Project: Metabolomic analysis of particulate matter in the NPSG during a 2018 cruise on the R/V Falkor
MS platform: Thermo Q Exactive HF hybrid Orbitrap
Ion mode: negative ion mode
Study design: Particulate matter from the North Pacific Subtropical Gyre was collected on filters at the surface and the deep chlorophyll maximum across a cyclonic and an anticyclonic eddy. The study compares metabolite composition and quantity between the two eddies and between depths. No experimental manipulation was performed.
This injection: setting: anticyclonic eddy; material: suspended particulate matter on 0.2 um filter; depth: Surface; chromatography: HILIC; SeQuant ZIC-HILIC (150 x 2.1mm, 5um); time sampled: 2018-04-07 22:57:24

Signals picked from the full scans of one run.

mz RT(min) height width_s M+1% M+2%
537.821 19.80 2.8e5 13 - -
101.034 19.80 1.7e5 40 - -
434.844 19.81 5.9e5 52 - -
93.008 19.81 3.9e5 19 - -
111.019 19.81 3.1e5 22 - -
202.073 19.81 3.1e5 25 - -
177.077 19.81 3.0e5 26 - -
74.961 19.81 2.5e5 41 - -
392.855 19.81 1.7e5 19 - -
135.030 19.81 1.6e5 15 - -
60.957 19.82 3.2e5 47 - -
557.816 19.82 2.0e5 18 - -
300.894 19.82 1.9e5 5 - -
180.926 19.85 3.7e5 64 - -
160.051 19.85 3.2e5 30 - -
87.044 19.85 1.6e5 10 - -
182.923 19.85 1.6e5 30 - -
251.421 19.88 4.8e5 39 - -
630.795 19.88 3.1e5 39 - -
675.281 19.88 2.5e5 9 - -
353.877 19.88 1.5e5 5 - -
633.796 19.88 1.5e5 8 - -
71.982 19.90 1.7e5 6 - -
185.976 19.91 2.4e5 18 - -
343.897 19.91 1.7e5 5 - -
207.953 19.91 1.7e5 10 - -
304.902 19.93 5.8e5 39 - -
313.903 19.93 4.3e5 27 - -
354.892 19.93 4.1e5 28 - -
287.924 19.93 3.3e5 47 - -
368.872 19.93 1.7e5 12 - -
61.027 19.94 3.0e5 35 - -
199.170 19.94 1.6e5 17 - -
227.349 19.96 2.8e5 24 - -
496.836 19.97 6.6e5 5 - -
516.832 19.97 6.2e5 10 - -
708.267 19.97 2.2e5 17 - -
310.935 19.97 1.6e5 5 - -
116.933 19.97 1.3e5 8 - -
463.351 19.99 7.0e5 20 - -
